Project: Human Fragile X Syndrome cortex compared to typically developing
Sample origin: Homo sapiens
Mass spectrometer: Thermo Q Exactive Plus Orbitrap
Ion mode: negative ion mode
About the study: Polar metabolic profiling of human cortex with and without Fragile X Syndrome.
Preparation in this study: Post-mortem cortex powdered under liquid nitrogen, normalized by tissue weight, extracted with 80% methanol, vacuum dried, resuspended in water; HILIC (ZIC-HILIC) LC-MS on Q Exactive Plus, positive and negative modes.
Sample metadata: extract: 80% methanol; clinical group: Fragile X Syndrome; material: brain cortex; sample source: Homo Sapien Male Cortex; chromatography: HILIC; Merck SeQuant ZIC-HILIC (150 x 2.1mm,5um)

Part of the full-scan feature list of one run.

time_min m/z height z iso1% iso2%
0.13 89.023 2.3e6 - - -
0.21 128.034 3.5e5 - - -
0.21 102.055 3.5e5 - - -
0.23 107.035 5.5e5 - - -
0.23 83.024 4.1e5 - - -
0.30 76.969 5.2e5 - - -
0.42 107.035 7.5e5 - - -
0.45 89.023 2.3e6 - - -
0.55 76.969 5.1e5 - - -
0.59 106.040 2.7e6 - - -
0.59 132.056 5.6e5 - - -
0.59 91.029 3.2e5 - - -
0.64 107.035 5.1e5 - - -
0.69 89.023 2.4e6 - - -
0.79 102.055 3.4e5 1 7 -
0.84 107.035 9.2e5 - - -
0.93 107.035 9.5e5 1 4 -
0.93 132.056 6.4e5 1 8 -
0.96 83.024 8.2e5 1 3 -
0.96 109.039 5.5e5 - - -
0.96 145.051 3.7e5 1 8 -
0.98 107.035 5.1e5 1 8 -
1.03 128.034 3.6e5 - - -
1.06 89.023 2.3e6 - - -
1.06 116.927 3.5e5 - - -
1.15 107.035 8.0e5 1 4 -
1.15 132.056 5.6e5 1 7 -
1.25 76.969 4.7e5 - - -
1.27 106.040 1.8e6 - - -
1.42 885.551 1.4e6 1 52 16
1.42 834.531 9.5e5 1 62 -
1.42 83.024 8.8e5 - - -
1.42 473.283 6.7e5 1 31 5
1.42 91.029 3.6e5 - - -
1.42 857.520 3.2e5 1 58 21
1.44 788.546 5.6e5 1 44 11
1.44 102.055 3.5e5 - - -
1.44 888.625 3.2e5 1 56 -
1.47 690.905 5.6e5 2 70 -
1.49 734.914 2.5e6 2 79 -
1.49 748.929 5.3e5 2 75 -
1.49 770.925 3.6e5 2 76 -
1.52 771.932 5.7e6 2 84 -
1.52 106.040 3.7e6 - - -
1.52 785.948 3.2e6 2 84 -
1.52 107.035 1.2e6 - - -
1.52 132.056 7.7e5 - - -
1.52 145.051 5.2e5 - - -
1.52 91.029 4.2e5 - - -
1.52 938.485 3.4e5 1 60 -
1.52 131.035 3.4e5 - - -
1.52 120.056 3.1e5 - - -
1.52 105.045 3.1e5 - - -
1.54 952.500 3.3e5 2 87 -
1.57 850.469 7.8e5 2 100 -
1.57 836.453 7.6e5 2 87 -
1.57 101.943 7.0e5 - - -
1.57 101.999 6.5e5 - - -
1.59 283.264 5.2e6 1 19 -
1.59 311.169 1.4e6 1 18 6
1.59 325.184 1.1e6 1 21 5
1.59 509.289 7.8e5 1 26 -
1.59 339.200 5.1e5 1 21 -
1.59 265.148 1.2e6 - - -
1.59 483.273 4.1e5 1 24 8
1.61 916.473 1.2e6 2 98 -
1.61 930.488 7.2e5 2 102 -
1.61 297.153 7.1e5 1 19 6
1.61 924.488 5.0e5 2 110 -
1.64 917.481 2.6e7 2 94 -
1.64 931.496 2.0e7 2 95 -
1.64 255.233 9.0e6 1 18 1
1.64 101.944 1.4e6 - - -
1.64 102.000 1.3e6 - - -
1.64 93.033 1.1e6 - - -
1.64 945.511 1.1e6 2 90 -
1.64 103.501 1.1e6 - - -
1.64 103.557 1.0e6 - - -
1.64 102.056 6.5e5 - - -
1.64 103.613 5.8e5 - - -
1.64 611.651 4.5e5 3 66 -
1.64 103.499 3.3e5 - - -
1.64 599.321 9.0e6 1 30 7
1.64 597.305 4.8e5 - - -
1.66 524.300 8.5e5 1 27 -
1.66 934.005 5.8e5 - - -
1.66 101.942 3.9e5 - - -
1.67 611.317 4.9e5 - - -
1.67 620.661 4.6e5 3 99 -
1.69 568.268 6.6e5 1 36 -
1.69 522.284 6.0e5 - - -
1.69 619.289 1.9e6 1 32 -
1.71 199.170 2.3e6 1 14 -
1.71 109.039 6.6e5 - - -
1.71 91.029 3.7e5 - - -
1.71 571.289 1.6e6 1 30 6
1.76 185.154 4.6e5 1 16 -
1.78 211.133 5.5e5 1 12 -
1.81 731.697 1.2e6 3 124 -
1.81 171.138 8.9e5 1 12 -
1.81 498.290 2.9e6 1 28 -
1.81 329.191 3.2e5 1 17 -
1.81 253.145 3.2e5 1 16 -
1.83 157.122 1.1e7 1 10 -
1.83 722.353 9.2e5 3 122 -
1.85 556.326 7.3e5 - - -
1.88 89.023 2.3e6 - - -
1.90 143.107 2.0e6 1 8 -
1.93 448.307 5.6e6 1 29 5
1.95 163.076 1.0e6 1 10 -
1.97 242.176 1.7e6 1 13 -
1.97 303.139 6.6e5 1 15 4
2.00 717.694 1.8e7 3 107 -
2.00 708.350 1.4e7 3 112 -
2.00 514.285 3.6e6 1 30 4
2.00 727.037 1.2e6 3 117 -
2.00 79.782 1.0e6 - - -
2.00 78.781 5.6e5 - - -
2.00 707.678 4.8e5 3 114 -
2.00 717.022 4.5e5 3 86 -
2.00 713.022 3.6e5 3 103 -
2.00 79.856 3.3e5 - - -
2.00 263.628 3.2e5 2 26 -
2.02 187.006 2.2e6 1 9 5
2.02 129.091 7.7e5 1 8 -
2.02 243.171 3.3e5 1 11 -
2.02 171.102 3.1e5 - - -
2.03 464.302 6.0e6 1 29 5
2.03 604.035 8.8e5 2 41 -
2.03 621.545 6.9e5 2 38 -
2.03 285.126 5.7e5 1 14 -
2.03 621.295 5.6e5 2 97 -
2.03 614.287 4.8e5 2 83 -
2.05 115.075 1.9e6 1 6 -
2.05 237.124 1.2e6 1 13 -
2.05 611.043 1.2e6 2 43 -
2.05 610.792 9.1e5 2 96 -
2.05 603.784 7.3e5 2 91 -
2.05 229.156 6.6e5 1 10 -
2.05 165.055 6.4e5 1 8 -
2.05 614.537 5.5e5 - - -
2.05 815.061 4.0e5 - - -
2.05 647.317 3.4e5 3 97 -
2.05 637.973 3.1e5 3 106 -
2.05 236.093 2.3e6 1 14 -
2.07 202.108 3.1e6 1 10 -
2.07 218.082 4.1e5 1 12 -
2.07 184.097 3.7e5 - - -
2.19 76.969 3.8e5 - - -
2.22 89.023 2.4e6 - - -
2.22 106.040 1.9e6 1 5 -
2.22 166.053 8.6e5 - - -
2.27 220.065 4.1e5 1 10 -
2.27 102.055 3.2e5 - - -
2.31 76.969 4.3e5 - - -
2.36 172.991 4.0e5 1 9 7
2.41 94.979 1.0e6 - - -
2.43 102.055 3.5e5 - - -
2.48 89.023 2.5e6 - - -
2.48 106.040 1.7e6 - - -
2.58 94.979 1.1e6 - - -
2.63 89.023 2.3e6 - - -
2.63 102.055 3.8e5 1 5 -
2.73 94.979 1.1e6 - - -
2.80 106.040 3.2e6 1 6 -
2.80 107.035 9.8e5 - - -
2.80 83.024 7.5e5 - - -
2.80 109.040 6.4e5 - - -
2.80 145.051 4.8e5 - - -
2.80 717.694 3.6e5 1 38 -
2.80 91.029 3.4e5 - - -
2.82 121.040 3.9e5 - - -
2.85 94.979 1.0e6 - - -
2.87 708.684 3.2e5 3 68 -
2.89 89.023 2.1e6 - - -
2.97 106.040 1.8e6 1 6 1
2.99 89.023 2.2e6 - - -
3.01 190.054 5.2e6 1 8 -
3.01 76.969 4.0e5 - - -
3.01 102.055 3.6e5 - - -
3.01 128.034 3.2e5 - - -
3.06 89.023 2.3e6 - - -
3.06 121.040 1.3e6 1 8 -
3.09 121.028 4.1e5 1 11 -
3.11 94.979 1.0e6 - - -
3.13 106.040 1.8e6 - - -
3.21 132.056 3.8e5 - - -
3.23 106.040 1.6e6 - - -
3.23 83.024 3.7e5 - - -
3.23 109.040 3.5e5 - - -
3.28 89.023 2.2e6 - - -
3.28 102.055 3.2e5 - - -
3.30 121.040 4.2e5 - - -
3.33 76.969 4.1e5 - - -
3.38 83.024 3.7e5 - - -
3.45 76.969 4.2e5 - - -
3.45 102.055 3.7e5 - - -
3.45 87.044 3.4e5 1 5 -
3.52 166.053 8.0e5 - - -
3.59 87.044 3.8e5 1 6 -
